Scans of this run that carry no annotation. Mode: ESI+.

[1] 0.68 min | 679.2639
DOMINANT: [337.105 365.135]
MAJOR: [366.140]
MINOR: [338.109]
TRACE: [99.081 337.057 353.978]

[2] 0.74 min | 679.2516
DOMINANT: [337.103 365.136]
MINOR: [338.106 366.136]
TRACE: [365.074 463.889]

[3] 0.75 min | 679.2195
DOMINANT: [365.136]
MAJOR: [337.104]
MINOR: [338.106 366.139]
TRACE: [180.018 366.072 367.142 371.020 610.158]

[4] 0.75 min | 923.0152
DOMINANT: [789.989 923.012]
MAJOR: [677.977]
MINOR: [229.922 245.935 247.932 319.931 321.927 339.941 341.934 433.944 453.947 545.960 565.961 657.974 790.990]
TRACE: [227.926 250.908 299.928 411.938 675.972 678.979]

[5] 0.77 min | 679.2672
DOMINANT: [365.135]
MAJOR: [337.103 366.139]
MINOR: [338.101 365.094]
TRACE: [163.072]

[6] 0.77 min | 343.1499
DOMINANT: [163.075]
MAJOR: [105.033]
MINOR: [106.034 157.085 164.081]
TRACE: [135.045 179.989 181.082 232.030 249.072 287.252 301.001 331.224 341.229]

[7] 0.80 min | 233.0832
DOMINANT: [215.022]
MAJOR: [105.034 110.068 127.025 131.977 146.955 160.986 184.046 185.034 189.051 196.977 200.043 201.925 209.062 210.924 214.995 218.068]
MINOR: [106.034 136.924 164.074 168.943 197.012]

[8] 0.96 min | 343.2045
DOMINANT: [163.073 183.099]
MAJOR: [105.033]
MINOR: [125.095 164.080 181.085 184.104 217.079 315.065]
TRACE: [106.032 143.109 187.031 273.086]

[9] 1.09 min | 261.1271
DOMINANT: [105.034 143.105 171.085 180.075 191.084 212.058 215.061 217.074 226.079 230.192 243.031 251.134]
MAJOR: [102.067 116.983 131.931 144.078 154.009 215.023 216.226 221.068 227.075 248.965]

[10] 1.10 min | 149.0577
DOMINANT: [149.059]
MINOR: [105.032]
TRACE: [77.035 95.041 100.010 106.019 122.014 125.037 126.041 128.015 131.972 131.999 135.017 137.042 141.009 146.060]

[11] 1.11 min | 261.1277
DOMINANT: [261.129]
MINOR: [140.072 143.107 144.112 157.050 209.026 240.914]
TRACE: [95.059 170.941 176.980 183.980 185.043 191.014 191.107 197.007 215.926 218.061 223.044 236.923 238.909 243.033 257.069]

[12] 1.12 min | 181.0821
DOMINANT: [181.083]
MINOR: [113.961 139.961 141.958 157.975 159.964]
TRACE: [84.956 95.048 97.970 99.046 111.078 111.967 115.977 126.055 126.923 129.973 131.963 145.068 150.975 153.091 175.983]

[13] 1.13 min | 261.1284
DOMINANT: [261.130]
MINOR: [105.032 112.079 125.096 132.103 133.099 136.933 143.100 152.112 172.098 174.996 197.009 199.040 215.023 215.059 224.944 237.950 240.011 244.930 249.072 252.976 253.912]

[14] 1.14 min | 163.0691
DOMINANT: [105.032]
MAJOR: [77.038]
MINOR: [99.041 122.044 124.887 135.115 138.986 150.069 160.074]

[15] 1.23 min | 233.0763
DOMINANT: [233.078]
MINOR: [105.033 197.012]
TRACE: [116.987 118.067 144.139 160.995 164.080 179.006 187.930 196.983 206.087 209.041 209.056 211.037 212.956 215.023 224.087 227.024 231.286]

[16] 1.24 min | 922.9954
DOMINANT: [677.978 789.988]
MAJOR: [247.934 321.927 565.957]
MINOR: [185.949 227.925 229.920 245.939 246.918 250.914 319.933 341.936 342.915 431.948 433.941 451.947 453.953 543.966 545.957 678.989 790.987]

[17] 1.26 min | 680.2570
DOMINANT: [337.105 365.135]
MINOR: [338.106 366.139]
TRACE: [367.143]

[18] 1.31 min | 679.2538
DOMINANT: [337.104 365.135]
MAJOR: [366.140]
MINOR: [338.110]
TRACE: [219.222]

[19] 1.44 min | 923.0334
DOMINANT: [677.978 789.989]
MAJOR: [321.930 565.959]
MINOR: [229.922 245.938 247.932 256.968 319.930 339.938 341.929 342.918 433.945 451.956 453.948 454.934 545.955 655.975 657.970 675.983 678.968 790.995]

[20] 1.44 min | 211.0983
DOMINANT: [149.059]
MAJOR: [105.030]
MINOR: [105.016 106.038 125.058 132.068 149.166 169.088 186.960 207.020 209.168]
TRACE: [108.123 148.845 150.061 182.977 204.986]

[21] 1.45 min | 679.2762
DOMINANT: [365.136]
MAJOR: [337.107 366.140]
MINOR: [338.109]

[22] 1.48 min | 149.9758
DOMINANT: [105.032 149.978]
MINOR: [84.957 90.905 95.051 105.002 106.037 115.006 116.058 131.928 136.072 147.050]

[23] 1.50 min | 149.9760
DOMINANT: [105.031 149.977]
MINOR: [77.038 95.990 110.013 123.081 126.047 127.000 127.977 130.043 134.974 145.006 148.019]

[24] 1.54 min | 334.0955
DOMINANT: [149.058]
MAJOR: [150.061]
MINOR: [105.031]
TRACE: [227.037]

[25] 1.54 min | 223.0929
DOMINANT: [223.090]
MINOR: [105.032 110.960 115.073 127.017 214.086]
TRACE: [119.083 130.937 131.971 136.930 141.956 170.972 179.003 181.000 182.899 214.021]

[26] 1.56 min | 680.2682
DOMINANT: [365.135]
MAJOR: [337.104 366.138]
MINOR: [338.105 367.138]

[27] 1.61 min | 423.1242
DOMINANT: [139.038 291.085]
MINOR: [123.043 140.041 147.043 165.060 207.060 223.099 225.108 228.926 237.053 292.088 388.845]
TRACE: [127.043 223.070 282.081 287.016 345.113 346.987 353.111 377.321 399.081]

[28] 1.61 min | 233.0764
DOMINANT: [233.079]
MINOR: [99.026 105.034 153.088 163.072 197.019 209.066 215.022]
TRACE: [81.068 106.035 151.009 160.993 171.061 179.010 181.037 189.007 191.021 198.119 200.042 218.074 221.081 225.051]

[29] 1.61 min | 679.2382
DOMINANT: [365.135]
MAJOR: [337.103 366.140]
MINOR: [338.107]
TRACE: [139.040 356.026 357.220 365.036 367.153 417.012]

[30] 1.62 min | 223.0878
DOMINANT: [105.033 123.039 131.033 139.071 162.047 163.071 179.093 181.122 182.931 187.115 194.045 198.957 205.088 207.094 207.142]
MAJOR: [95.084 133.088 155.974 165.064 200.970]

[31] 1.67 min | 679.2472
DOMINANT: [337.106 365.133]
MAJOR: [366.140]
MINOR: [338.107]

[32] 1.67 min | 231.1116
DOMINANT: [158.097 168.078 214.080]
MAJOR: [95.051 101.056 110.106 132.076 135.040 149.129 159.095 169.089 174.090 174.916 179.003 191.043 195.096 197.013 199.009 209.027 209.064 229.098 229.135]

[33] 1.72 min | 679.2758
DOMINANT: [365.136]
MAJOR: [337.104]
MINOR: [338.108 366.140 367.141]
TRACE: [339.108]

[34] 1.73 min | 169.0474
DOMINANT: [141.054 169.049]
MAJOR: [126.031]
MINOR: [141.024]
TRACE: [98.039 104.984 109.024 111.006 123.966 125.052 138.053 142.056 146.970 151.048]

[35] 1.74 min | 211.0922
DOMINANT: [105.031 149.059]
MINOR: [125.067 125.983 135.043 145.975 149.006 149.033 150.061 161.045 170.008 181.955 188.919 193.134 195.114 199.042 211.090]
TRACE: [176.981 182.931]

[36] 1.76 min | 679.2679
DOMINANT: [365.135]
MAJOR: [337.107 366.139]
MINOR: [338.115]

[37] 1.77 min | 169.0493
DOMINANT: [141.054 169.047]
MAJOR: [126.029]
MINOR: [86.955 105.031 109.022 123.046 125.061]
TRACE: [81.031 93.017 95.046 111.011 123.077 129.976 139.980 141.017 141.091 142.058 144.957 145.035 151.097]

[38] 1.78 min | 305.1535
DOMINANT: [305.154]
MAJOR: [137.060]
MINOR: [145.090 150.984 163.045 163.075 166.079 179.070 183.042 195.097 213.083 215.001 223.117 238.991 253.006 258.040 261.078 271.026 273.904 288.114 293.082 296.899]

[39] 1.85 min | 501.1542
DOMINANT: [501.157]
MINOR: [143.071 198.045 215.021 238.056 247.033 248.962 271.095 283.174 300.990 313.038 317.050 327.158 337.937 351.131 363.102 371.080 430.826 432.186 459.073 479.883 498.157]

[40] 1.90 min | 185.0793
DOMINANT: [153.054 185.083]
MAJOR: [125.059 154.062]
MINOR: [105.031 106.036 107.084 110.034 111.043 117.980 124.965 125.985 130.001 139.068 143.002 161.019 161.967 162.058 169.053 181.124 181.918 183.040]

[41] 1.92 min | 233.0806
DOMINANT: [105.032]
MAJOR: [145.019 145.062 153.018 155.063 165.031 169.046 177.003 211.056 211.944]
MINOR: [106.035 148.899 161.095 171.034 178.996 183.068 197.007 197.121 200.980 209.070 219.014]

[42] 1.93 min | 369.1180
DOMINANT: [369.118]
MAJOR: [367.141]
MINOR: [86.095 118.075 125.090 137.100 175.025 182.124 185.084 188.011 192.043 231.088 257.221 280.020 293.097 305.106 316.049 317.199 319.113 321.982 365.136 367.208]

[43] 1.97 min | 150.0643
DOMINANT: [105.032]
MAJOR: [77.038 150.061]
MINOR: [89.059 95.048 96.052 106.075 110.004 126.050 141.002 148.043]

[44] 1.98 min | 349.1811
DOMINANT: [349.183]
MAJOR: [185.079]
MINOR: [105.031 136.931 154.058 155.005 186.087 225.074]
TRACE: [89.061 137.056 153.057 159.104 163.144 181.047 185.039 209.130 211.133 217.011 243.043 286.048 309.009 327.979]

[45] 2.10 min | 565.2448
DOMINANT: [251.126]
MINOR: [160.159 252.129 337.101 338.112 563.121]
TRACE: [119.048 197.015 203.080 204.012 229.010 261.872 314.877 335.199 341.980 358.042 388.052 401.055 403.080 410.087 413.024 451.050]

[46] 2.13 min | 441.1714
DOMINANT: [441.174]
MINOR: [85.060 105.030 122.024 125.061 147.043 158.067 164.085 165.053 233.078 234.026 238.115 241.137 274.036 275.007 294.109 318.115 319.041 334.095 338.104 394.104 403.111]

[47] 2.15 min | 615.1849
DOMINANT: [337.105 338.109]
MINOR: [157.017 161.178 207.061 243.052 248.036 255.046 301.073 312.852 334.111 344.912 349.130 357.209 397.161 407.679 413.896 459.923 492.666 524.149 551.830 567.570]

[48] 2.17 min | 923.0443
DOMINANT: [677.977 789.989]
MAJOR: [247.932 321.930 565.965]
MINOR: [229.925 232.921 245.938 248.918 250.911 256.968 299.923 339.939 433.945 451.953 453.951 454.938 563.966 657.972 678.977 790.985 808.007]

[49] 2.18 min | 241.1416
DOMINANT: [241.138]
MINOR: [87.044 101.059 109.098 121.100 126.056 130.978 143.992 159.104 167.016 181.015 186.983 200.078 204.054 210.085 215.022 223.105 224.146]
TRACE: [156.079 160.939 172.061 173.051]

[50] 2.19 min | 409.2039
DOMINANT: [409.202]
MAJOR: [391.188]
MINOR: [145.096 165.059 210.122 221.018 235.209 249.095 261.061 267.995 273.001 296.107 300.114 335.059 340.292 349.968 360.088 392.073 397.139 407.082 407.181 407.320]

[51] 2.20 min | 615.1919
DOMINANT: [337.105]
MINOR: [123.083 279.093 301.081 302.085 337.043 338.108 341.001 390.109 403.453 411.463 431.883 437.042 462.167 471.126 489.061 519.747 541.146 551.722 555.002 596.151 600.772]

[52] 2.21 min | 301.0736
DOMINANT: [301.071]
MINOR: [109.049 124.119 152.070 155.072 160.923 164.008 178.914 202.110 205.114 223.120 236.081 247.090 256.190 257.007 266.036 267.123 273.902 280.006 284.088 286.167 299.141]

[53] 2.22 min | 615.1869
DOMINANT: [337.104]
MAJOR: [338.108]
MINOR: [280.090 301.073]
TRACE: [337.176 339.111]

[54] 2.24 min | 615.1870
DOMINANT: [337.105]
MINOR: [301.072 338.110 339.106]
TRACE: [299.154 409.172 433.663 510.052 601.300]

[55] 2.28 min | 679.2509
DOMINANT: [337.105 365.136]
MAJOR: [366.139]
MINOR: [338.109]
TRACE: [367.140]

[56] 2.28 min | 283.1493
DOMINANT: [283.153]
MINOR: [151.111 167.130 179.013 202.054 205.108 211.089 217.970 247.057 265.137 267.164 271.063 274.080]
TRACE: [99.046 161.056 189.142 192.061 197.012 202.109 233.075 265.098 265.263]

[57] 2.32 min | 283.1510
DOMINANT: [283.151]
MINOR: [105.032 126.961 151.043 160.998 187.084 265.139 268.077 281.137]
TRACE: [83.047 125.089 175.076 191.147 197.012 198.017 207.046 213.110 253.986 262.075 265.104 266.302 274.061]

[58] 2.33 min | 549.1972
DOMINANT: [337.103]
MAJOR: [338.108]
MINOR: [233.079 365.140]
TRACE: [231.107 281.133 286.972]

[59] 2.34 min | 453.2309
DOMINANT: [453.228]
MINOR: [145.118 149.056 152.033 167.066 189.130 193.165 215.017 236.991 242.984 255.088 291.112 331.070 331.113 370.106 382.157 403.034 417.221 433.048 435.213 436.229 451.197]

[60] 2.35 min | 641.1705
DOMINANT: [317.067]
MAJOR: [337.104 479.121]
MINOR: [85.029 96.039 149.057 239.111 365.130 375.065 383.212 384.156 432.009 472.129 476.161 480.057 480.127 484.152 493.024 511.148 516.142 638.049 639.543]

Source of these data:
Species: Homo sapiens
Instrument: maXis
Material: feces
Title: Danone fermentation study
Repository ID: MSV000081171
